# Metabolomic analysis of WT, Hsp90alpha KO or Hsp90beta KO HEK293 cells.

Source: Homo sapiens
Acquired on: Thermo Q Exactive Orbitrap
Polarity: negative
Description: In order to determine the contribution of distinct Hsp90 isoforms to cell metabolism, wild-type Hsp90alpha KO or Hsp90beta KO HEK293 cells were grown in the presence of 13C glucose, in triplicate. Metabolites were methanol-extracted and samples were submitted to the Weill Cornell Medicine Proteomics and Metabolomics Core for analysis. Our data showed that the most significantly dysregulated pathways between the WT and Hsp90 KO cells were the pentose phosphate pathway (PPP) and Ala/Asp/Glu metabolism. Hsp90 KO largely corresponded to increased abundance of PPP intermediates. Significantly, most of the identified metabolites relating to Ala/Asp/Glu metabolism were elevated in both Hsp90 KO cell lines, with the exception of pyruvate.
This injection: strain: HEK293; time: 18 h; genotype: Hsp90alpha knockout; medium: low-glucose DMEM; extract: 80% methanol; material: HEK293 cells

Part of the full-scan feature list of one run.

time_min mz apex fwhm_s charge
9.63 807.405 5.9e4 10 -
9.63 220.082 4.9e4 23 -
9.63 414.183 4.7e4 13 -
9.63 262.128 3.9e4 10 -
9.63 578.286 3.4e4 10 -
9.63 88.044 3.3e4 8 -
9.65 131.059 2.5e5 13 -
9.65 785.423 2.4e5 10 1
9.65 311.129 2.1e5 18 -
9.65 523.270 1.8e5 12 -
9.65 545.253 1.4e5 12 -
9.65 315.142 1.4e5 17 -
9.65 311.109 1.2e5 12 -
9.65 168.036 1.1e5 17 -
9.65 916.499 1.0e5 8 1
9.65 189.088 6.6e4 11 -
9.65 911.460 3.8e4 8 -
9.65 780.385 3.8e4 11 -
9.65 209.067 3.4e4 8 -
9.67 166.039 3.3e5 22 -
9.67 90.045 5.9e4 24 -
9.67 171.041 4.3e4 68 -
9.67 121.031 3.8e4 51 -
9.67 163.015 3.6e4 89 -
9.67 144.111 3.2e4 54 -
9.69 690.325 9.9e4 18 -
9.69 130.066 9.5e4 10 -
9.69 159.103 5.5e4 116 -
9.69 328.125 3.8e4 8 -
9.69 692.323 3.5e4 8 -
9.69 95.014 3.2e4 30 -
9.69 402.159 3.2e4 8 -
9.71 297.108 2.1e5 23 -
9.71 362.103 1.9e5 12 -
9.71 317.129 1.6e5 13 -
9.71 559.249 7.5e4 14 -
9.71 418.137 6.9e4 10 -
9.71 222.098 5.6e4 8 -
9.71 119.039 5.4e4 24 -
9.71 213.026 5.0e4 42 -
